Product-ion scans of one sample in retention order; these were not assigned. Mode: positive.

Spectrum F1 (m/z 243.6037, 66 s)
mz = 84.081 rel = 97
mz = 86.098 rel = 100
mz = 110.049 rel = 71
mz = 110.071 rel = 999
mz = 129.101 rel = 59
mz = 164.080 rel = 69
mz = 166.060 rel = 59
mz = 168.059 rel = 122
mz = 172.042 rel = 62
mz = 178.131 rel = 53
mz = 180.063 rel = 58
mz = 191.067 rel = 72
mz = 196.052 rel = 220
mz = 213.083 rel = 55
mz = 224.044 rel = 92
mz = 227.114 rel = 66

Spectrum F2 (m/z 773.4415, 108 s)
mz = 131.080 rel = 12
mz = 159.076 rel = 16
mz = 229.154 rel = 999
mz = 230.158 rel = 128
mz = 231.159 rel = 12
mz = 256.128 rel = 19
mz = 300.187 rel = 14
mz = 387.224 rel = 151
mz = 388.226 rel = 31
mz = 409.204 rel = 11

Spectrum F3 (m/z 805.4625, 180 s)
mz = 217.120 rel = 73
mz = 229.156 rel = 22
mz = 242.151 rel = 32
mz = 247.112 rel = 303
mz = 248.113 rel = 38
mz = 256.129 rel = 21
mz = 329.181 rel = 20
mz = 331.162 rel = 53
mz = 349.152 rel = 22
mz = 350.222 rel = 60
mz = 351.212 rel = 22
mz = 420.224 rel = 26
mz = 431.240 rel = 66
mz = 449.273 rel = 20
mz = 453.216 rel = 30
mz = 462.232 rel = 23
mz = 562.295 rel = 20
mz = 590.297 rel = 53
mz = 596.394 rel = 30
mz = 624.387 rel = 23
mz = 802.458 rel = 20
mz = 805.464 rel = 999

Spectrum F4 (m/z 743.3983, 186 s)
mz = 101.071 rel = 166
mz = 198.087 rel = 452
mz = 201.124 rel = 605
mz = 216.099 rel = 152
mz = 229.120 rel = 337
mz = 229.156 rel = 955
mz = 242.150 rel = 128
mz = 269.126 rel = 298
mz = 300.192 rel = 134
mz = 326.170 rel = 227
mz = 357.179 rel = 715
mz = 358.177 rel = 120
mz = 369.180 rel = 139
mz = 410.208 rel = 224
mz = 426.201 rel = 849
mz = 427.205 rel = 200
mz = 444.212 rel = 325
mz = 445.214 rel = 124
mz = 497.238 rel = 999
mz = 498.241 rel = 334
mz = 515.248 rel = 318
mz = 585.329 rel = 219

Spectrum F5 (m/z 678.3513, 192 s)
mz = 120.081 rel = 410
mz = 173.129 rel = 79
mz = 183.114 rel = 79
mz = 201.124 rel = 155
mz = 207.114 rel = 85
mz = 217.119 rel = 999
mz = 218.122 rel = 107
mz = 234.125 rel = 70
mz = 235.109 rel = 70
mz = 255.099 rel = 58
mz = 262.120 rel = 184
mz = 297.110 rel = 147
mz = 314.138 rel = 95
mz = 330.184 rel = 231
mz = 331.164 rel = 191
mz = 348.194 rel = 60
mz = 349.153 rel = 119
mz = 417.217 rel = 116
mz = 434.243 rel = 66
mz = 462.238 rel = 285
mz = 463.241 rel = 72
mz = 678.351 rel = 206

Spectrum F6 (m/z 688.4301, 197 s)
mz = 86.098 rel = 63
mz = 129.104 rel = 139
mz = 130.066 rel = 92
mz = 130.086 rel = 57
mz = 147.114 rel = 146
mz = 173.129 rel = 61
mz = 201.122 rel = 321
mz = 229.120 rel = 303
mz = 260.198 rel = 278
mz = 298.142 rel = 286
mz = 299.145 rel = 77
mz = 316.153 rel = 390
mz = 317.158 rel = 78
mz = 340.167 rel = 153
mz = 351.135 rel = 66
mz = 373.283 rel = 62
mz = 411.230 rel = 268
mz = 412.234 rel = 109
mz = 429.236 rel = 154
mz = 460.319 rel = 113
mz = 514.327 rel = 62
mz = 688.429 rel = 999

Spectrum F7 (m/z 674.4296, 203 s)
mz = 129.103 rel = 137
mz = 141.103 rel = 120
mz = 166.087 rel = 36
mz = 169.098 rel = 597
mz = 170.101 rel = 59
mz = 171.113 rel = 59
mz = 240.172 rel = 58
mz = 242.188 rel = 31
mz = 265.156 rel = 257
mz = 266.160 rel = 45
mz = 268.167 rel = 617
mz = 269.171 rel = 99
mz = 336.194 rel = 37
mz = 410.279 rel = 33
mz = 433.248 rel = 999
mz = 434.252 rel = 276
mz = 435.254 rel = 37
mz = 481.354 rel = 82
mz = 509.349 rel = 90
mz = 510.352 rel = 26
mz = 546.332 rel = 52
mz = 674.430 rel = 816

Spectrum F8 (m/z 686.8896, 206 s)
mz = 110.072 rel = 147
mz = 119.082 rel = 702
mz = 183.151 rel = 446
mz = 195.078 rel = 339
mz = 202.120 rel = 199
mz = 205.120 rel = 157
mz = 211.146 rel = 365
mz = 230.115 rel = 999
mz = 231.118 rel = 126
mz = 252.111 rel = 192
mz = 282.184 rel = 352
mz = 365.210 rel = 481
mz = 365.711 rel = 176
mz = 413.736 rel = 243
mz = 414.237 rel = 123
mz = 448.236 rel = 248
mz = 456.280 rel = 170
mz = 470.278 rel = 141
mz = 519.272 rel = 156
mz = 572.335 rel = 461
mz = 572.837 rel = 275
mz = 615.367 rel = 143

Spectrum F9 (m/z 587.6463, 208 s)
mz = 84.081 rel = 145
mz = 86.098 rel = 300
mz = 129.103 rel = 999
mz = 185.166 rel = 278
mz = 213.160 rel = 167
mz = 231.064 rel = 245
mz = 240.136 rel = 538
mz = 245.078 rel = 249
mz = 258.148 rel = 144
mz = 270.189 rel = 270
mz = 284.187 rel = 212
mz = 294.183 rel = 434
mz = 316.118 rel = 174
mz = 360.106 rel = 230
mz = 369.263 rel = 211
mz = 423.227 rel = 225
mz = 426.284 rel = 170
mz = 431.149 rel = 242
mz = 442.318 rel = 171
mz = 470.314 rel = 364
mz = 536.314 rel = 156
mz = 555.327 rel = 145

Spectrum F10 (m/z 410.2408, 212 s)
mz = 84.082 rel = 148
mz = 86.097 rel = 376
mz = 104.055 rel = 102
mz = 110.073 rel = 69
mz = 120.083 rel = 200
mz = 129.103 rel = 281
mz = 130.087 rel = 117
mz = 136.077 rel = 73
mz = 141.104 rel = 164
mz = 142.087 rel = 59
mz = 147.112 rel = 264
mz = 156.101 rel = 211
mz = 166.086 rel = 96
mz = 169.133 rel = 73
mz = 173.130 rel = 491
mz = 174.135 rel = 68
mz = 183.149 rel = 67
mz = 201.125 rel = 999
mz = 202.126 rel = 120
mz = 278.157 rel = 197
mz = 314.208 rel = 112
mz = 391.241 rel = 84

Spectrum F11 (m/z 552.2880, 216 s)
mz = 86.097 rel = 74
mz = 130.066 rel = 100
mz = 132.082 rel = 102
mz = 136.076 rel = 512
mz = 137.078 rel = 49
mz = 159.093 rel = 482
mz = 160.096 rel = 56
mz = 163.087 rel = 34
mz = 170.061 rel = 50
mz = 187.087 rel = 143
mz = 191.083 rel = 999
mz = 192.086 rel = 122
mz = 200.146 rel = 40
mz = 203.141 rel = 90
mz = 255.151 rel = 49
mz = 272.177 rel = 160
mz = 277.137 rel = 52
mz = 300.174 rel = 61
mz = 322.158 rel = 745
mz = 323.160 rel = 175
mz = 350.153 rel = 473
mz = 351.155 rel = 123

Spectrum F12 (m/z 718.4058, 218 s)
mz = 86.097 rel = 108
mz = 173.130 rel = 196
mz = 201.125 rel = 500
mz = 254.152 rel = 105
mz = 256.095 rel = 501
mz = 274.106 rel = 999
mz = 275.109 rel = 120
mz = 298.143 rel = 138
mz = 316.153 rel = 187
mz = 343.129 rel = 170
mz = 359.196 rel = 451
mz = 361.139 rel = 118
mz = 385.177 rel = 121
mz = 387.192 rel = 331
mz = 438.204 rel = 134
mz = 456.214 rel = 585
mz = 457.217 rel = 152
mz = 474.225 rel = 498
mz = 475.228 rel = 117
mz = 569.299 rel = 279
mz = 587.311 rel = 240
mz = 718.407 rel = 221

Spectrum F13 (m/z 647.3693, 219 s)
mz = 86.097 rel = 386
mz = 173.130 rel = 499
mz = 175.073 rel = 139
mz = 183.114 rel = 116
mz = 201.125 rel = 615
mz = 203.068 rel = 424
mz = 245.188 rel = 167
mz = 271.132 rel = 80
mz = 288.158 rel = 109
mz = 298.143 rel = 142
mz = 316.153 rel = 502
mz = 317.156 rel = 77
mz = 332.222 rel = 115
mz = 367.165 rel = 91
mz = 385.176 rel = 999
mz = 386.179 rel = 198
mz = 403.187 rel = 606
mz = 404.190 rel = 129
mz = 470.267 rel = 105
mz = 488.277 rel = 96
mz = 498.261 rel = 260
mz = 516.273 rel = 134

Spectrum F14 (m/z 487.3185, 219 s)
mz = 84.045 rel = 11
mz = 86.097 rel = 441
mz = 87.100 rel = 27
mz = 102.056 rel = 85
mz = 129.066 rel = 14
mz = 132.102 rel = 79
mz = 152.111 rel = 10
mz = 170.118 rel = 15
mz = 197.130 rel = 104
mz = 198.133 rel = 13
mz = 199.181 rel = 15
mz = 215.141 rel = 999
mz = 216.144 rel = 128
mz = 225.126 rel = 19
mz = 243.136 rel = 783
mz = 244.138 rel = 109
mz = 245.145 rel = 17
mz = 245.188 rel = 273
mz = 246.191 rel = 50
mz = 356.223 rel = 46
mz = 357.226 rel = 11
mz = 374.233 rel = 12

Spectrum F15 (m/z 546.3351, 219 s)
mz = 70.066 rel = 48
mz = 86.097 rel = 61
mz = 141.103 rel = 313
mz = 143.119 rel = 105
mz = 166.088 rel = 76
mz = 169.098 rel = 999
mz = 170.102 rel = 99
mz = 171.114 rel = 109
mz = 183.150 rel = 181
mz = 211.145 rel = 402
mz = 212.149 rel = 47
mz = 240.172 rel = 75
mz = 265.157 rel = 237
mz = 268.168 rel = 479
mz = 269.171 rel = 77
mz = 282.184 rel = 465
mz = 283.186 rel = 75
mz = 353.258 rel = 136
mz = 381.253 rel = 166
mz = 433.249 rel = 418
mz = 434.253 rel = 104
mz = 546.335 rel = 279

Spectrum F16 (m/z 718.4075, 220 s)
mz = 86.097 rel = 138
mz = 173.129 rel = 197
mz = 201.125 rel = 502
mz = 245.188 rel = 128
mz = 254.153 rel = 125
mz = 256.095 rel = 498
mz = 274.106 rel = 999
mz = 275.108 rel = 96
mz = 298.141 rel = 145
mz = 316.154 rel = 191
mz = 343.129 rel = 180
mz = 359.197 rel = 368
mz = 361.139 rel = 123
mz = 387.192 rel = 290
mz = 438.203 rel = 134
mz = 456.214 rel = 502
mz = 457.216 rel = 138
mz = 474.225 rel = 396
mz = 475.230 rel = 103
mz = 569.301 rel = 251
mz = 587.312 rel = 195
mz = 718.408 rel = 183

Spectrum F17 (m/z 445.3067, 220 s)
mz = 86.097 rel = 492
mz = 87.100 rel = 27
mz = 128.107 rel = 22
mz = 129.103 rel = 14
mz = 132.103 rel = 67
mz = 155.119 rel = 35
mz = 173.130 rel = 999
mz = 174.133 rel = 105
mz = 183.114 rel = 169
mz = 184.118 rel = 17
mz = 199.183 rel = 18
mz = 201.125 rel = 410
mz = 202.128 rel = 44
mz = 245.188 rel = 220
mz = 246.191 rel = 30
mz = 268.207 rel = 11
mz = 296.199 rel = 91
mz = 297.203 rel = 12
mz = 314.210 rel = 23
mz = 332.221 rel = 36

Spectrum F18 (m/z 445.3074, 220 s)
mz = 86.097 rel = 585
mz = 87.101 rel = 37
mz = 120.083 rel = 11
mz = 128.108 rel = 28
mz = 129.104 rel = 19
mz = 132.103 rel = 84
mz = 155.119 rel = 44
mz = 173.130 rel = 999
mz = 174.133 rel = 101
mz = 175.134 rel = 12
mz = 183.114 rel = 162
mz = 184.116 rel = 22
mz = 199.183 rel = 18
mz = 201.125 rel = 409
mz = 202.127 rel = 35
mz = 245.189 rel = 207
mz = 246.191 rel = 28
mz = 296.200 rel = 65
mz = 297.205 rel = 14
mz = 314.211 rel = 20
mz = 332.221 rel = 28

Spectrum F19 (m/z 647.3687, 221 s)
mz = 86.097 rel = 421
mz = 173.130 rel = 510
mz = 175.072 rel = 140
mz = 183.115 rel = 118
mz = 201.125 rel = 673
mz = 203.068 rel = 518
mz = 245.188 rel = 160
mz = 270.147 rel = 88
mz = 288.160 rel = 128
mz = 298.142 rel = 161
mz = 316.155 rel = 492
mz = 332.222 rel = 132
mz = 367.165 rel = 78
mz = 385.177 rel = 999
mz = 386.180 rel = 219
mz = 403.187 rel = 656
mz = 404.189 rel = 164
mz = 470.267 rel = 98
mz = 488.275 rel = 105
mz = 498.263 rel = 235
mz = 499.265 rel = 95
mz = 516.273 rel = 100

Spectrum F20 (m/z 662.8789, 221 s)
mz = 86.097 rel = 999
mz = 102.055 rel = 179
mz = 129.103 rel = 865
mz = 132.103 rel = 351
mz = 173.130 rel = 232
mz = 201.126 rel = 495
mz = 215.140 rel = 247
mz = 217.084 rel = 403
mz = 242.189 rel = 380
mz = 243.136 rel = 283
mz = 245.189 rel = 766
mz = 286.142 rel = 428
mz = 330.170 rel = 235
mz = 355.202 rel = 199
mz = 399.155 rel = 651
mz = 399.191 rel = 522
mz = 415.187 rel = 428
mz = 417.202 rel = 383
mz = 540.789 rel = 276
mz = 597.258 rel = 242
mz = 641.287 rel = 301
mz = 662.877 rel = 205

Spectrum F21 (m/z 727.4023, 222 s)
mz = 86.097 rel = 747
mz = 102.056 rel = 194
mz = 129.103 rel = 713
mz = 132.103 rel = 265
mz = 215.141 rel = 566
mz = 243.136 rel = 422
mz = 245.188 rel = 999
mz = 246.190 rel = 143
mz = 399.155 rel = 498
mz = 484.245 rel = 318
mz = 484.747 rel = 154
mz = 540.786 rel = 192
mz = 551.326 rel = 326
mz = 569.336 rel = 318
mz = 597.260 rel = 204
mz = 605.310 rel = 676
mz = 605.812 rel = 498
mz = 606.314 rel = 158
mz = 641.287 rel = 256
mz = 661.853 rel = 277
mz = 662.353 rel = 212
mz = 727.401 rel = 229

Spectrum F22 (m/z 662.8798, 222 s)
mz = 86.097 rel = 842
mz = 129.103 rel = 999
mz = 132.101 rel = 231
mz = 173.130 rel = 302
mz = 201.125 rel = 746
mz = 215.142 rel = 255
mz = 217.084 rel = 581
mz = 229.120 rel = 294
mz = 242.187 rel = 354
mz = 243.137 rel = 472
mz = 245.189 rel = 393
mz = 247.112 rel = 210
mz = 286.142 rel = 640
mz = 330.168 rel = 269
mz = 399.159 rel = 378
mz = 399.191 rel = 606
mz = 415.187 rel = 593
mz = 416.193 rel = 236
mz = 417.206 rel = 453
mz = 528.275 rel = 232
mz = 622.035 rel = 409
mz = 641.292 rel = 213

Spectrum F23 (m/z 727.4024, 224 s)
mz = 86.097 rel = 999
mz = 102.056 rel = 304
mz = 129.103 rel = 833
mz = 132.103 rel = 223
mz = 159.093 rel = 172
mz = 215.141 rel = 622
mz = 227.106 rel = 173
mz = 243.136 rel = 415
mz = 245.188 rel = 876
mz = 371.233 rel = 148
mz = 399.156 rel = 600
mz = 484.246 rel = 271
mz = 540.788 rel = 163
mz = 551.326 rel = 326
mz = 569.336 rel = 293
mz = 597.260 rel = 253
mz = 605.311 rel = 465
mz = 605.813 rel = 280
mz = 641.286 rel = 263
mz = 661.854 rel = 163
mz = 662.354 rel = 145
mz = 727.402 rel = 164

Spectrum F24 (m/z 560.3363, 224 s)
mz = 86.097 rel = 71
mz = 132.103 rel = 25
mz = 156.103 rel = 32
mz = 173.130 rel = 403
mz = 174.133 rel = 41
mz = 183.115 rel = 34
mz = 201.125 rel = 999
mz = 202.128 rel = 103
mz = 229.121 rel = 345
mz = 230.124 rel = 43
mz = 245.189 rel = 102
mz = 280.132 rel = 18
mz = 288.159 rel = 19
mz = 298.143 rel = 415
mz = 299.146 rel = 64
mz = 316.154 rel = 267
mz = 317.157 rel = 43
mz = 332.222 rel = 52
mz = 383.234 rel = 35
mz = 411.229 rel = 89
mz = 412.232 rel = 22
mz = 429.240 rel = 27

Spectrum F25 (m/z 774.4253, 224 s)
mz = 115.088 rel = 6
mz = 120.082 rel = 35
mz = 243.137 rel = 12
mz = 262.157 rel = 7
mz = 269.127 rel = 7
mz = 287.153 rel = 56
mz = 288.157 rel = 10
mz = 358.181 rel = 8
mz = 400.224 rel = 23
mz = 416.198 rel = 11
mz = 497.256 rel = 12
mz = 514.284 rel = 18
mz = 515.287 rel = 6
mz = 532.294 rel = 7
mz = 615.335 rel = 8
mz = 626.301 rel = 8
mz = 643.329 rel = 8
mz = 661.340 rel = 60
mz = 662.341 rel = 22
mz = 774.425 rel = 999

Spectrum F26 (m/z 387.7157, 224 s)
mz = 70.067 rel = 70
mz = 72.082 rel = 65
mz = 84.045 rel = 134
mz = 86.099 rel = 65
mz = 112.087 rel = 130
mz = 115.087 rel = 65
mz = 120.081 rel = 999
mz = 121.085 rel = 79
mz = 132.103 rel = 57
mz = 138.094 rel = 67
mz = 155.119 rel = 53
mz = 165.106 rel = 42
mz = 183.115 rel = 411
mz = 184.115 rel = 60
mz = 185.106 rel = 75
mz = 197.132 rel = 56
mz = 199.112 rel = 43
mz = 241.132 rel = 103
mz = 243.137 rel = 95
mz = 245.128 rel = 69
mz = 287.153 rel = 306
mz = 304.172 rel = 124

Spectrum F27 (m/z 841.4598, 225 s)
mz = 86.097 rel = 638
mz = 129.103 rel = 287
mz = 201.125 rel = 513
mz = 215.141 rel = 264
mz = 229.120 rel = 878
mz = 243.137 rel = 340
mz = 245.188 rel = 884
mz = 358.165 rel = 906
mz = 399.156 rel = 253
mz = 471.251 rel = 416
mz = 598.303 rel = 807
mz = 598.805 rel = 529
mz = 641.287 rel = 248
mz = 654.846 rel = 368
mz = 655.347 rel = 260
mz = 719.368 rel = 999
mz = 719.870 rel = 789
mz = 720.370 rel = 384
mz = 775.911 rel = 410
mz = 776.413 rel = 370
mz = 797.452 rel = 364
mz = 841.459 rel = 978

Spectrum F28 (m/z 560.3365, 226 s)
mz = 86.097 rel = 96
mz = 132.103 rel = 36
mz = 141.104 rel = 18
mz = 155.119 rel = 17
mz = 156.103 rel = 34
mz = 173.130 rel = 394
mz = 174.133 rel = 38
mz = 183.115 rel = 34
mz = 201.125 rel = 999
mz = 202.128 rel = 102
mz = 229.120 rel = 339
mz = 230.123 rel = 42
mz = 245.189 rel = 93
mz = 298.143 rel = 369
mz = 299.146 rel = 57
mz = 316.154 rel = 229
mz = 317.157 rel = 38
mz = 332.221 rel = 41
mz = 383.234 rel = 28
mz = 411.229 rel = 72
mz = 412.232 rel = 18
mz = 429.240 rel = 21

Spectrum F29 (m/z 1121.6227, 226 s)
mz = 201.125 rel = 406
mz = 229.120 rel = 291
mz = 245.188 rel = 351
mz = 298.143 rel = 257
mz = 316.154 rel = 338
mz = 332.222 rel = 289
mz = 358.165 rel = 181
mz = 411.229 rel = 444
mz = 429.240 rel = 335
mz = 471.252 rel = 113
mz = 560.336 rel = 768
mz = 561.339 rel = 208
mz = 598.303 rel = 133
mz = 719.368 rel = 368
mz = 719.870 rel = 304
mz = 720.372 rel = 131
mz = 775.912 rel = 201
mz = 776.412 rel = 181
mz = 841.460 rel = 999
mz = 841.961 rel = 935
mz = 842.462 rel = 451
mz = 842.965 rel = 181

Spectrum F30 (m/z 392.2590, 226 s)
mz = 86.097 rel = 999
mz = 87.101 rel = 54
mz = 120.082 rel = 231
mz = 121.085 rel = 30
mz = 131.049 rel = 10
mz = 149.060 rel = 14
mz = 166.088 rel = 239
mz = 167.091 rel = 27
mz = 171.187 rel = 13
mz = 199.182 rel = 791
mz = 200.186 rel = 87
mz = 227.178 rel = 104
mz = 233.167 rel = 10
mz = 279.173 rel = 189
mz = 280.177 rel = 30

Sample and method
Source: Homo sapiens
MS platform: maXis
Study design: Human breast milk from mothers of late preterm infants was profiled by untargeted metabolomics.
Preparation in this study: Milk extracted with ethanol; C18 reversed-phase UPLC on a Bruker maXis Impact, positive mode LC-MS/MS.
Material: breast milk
Clinical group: healthy
Extract: ethanol
Method: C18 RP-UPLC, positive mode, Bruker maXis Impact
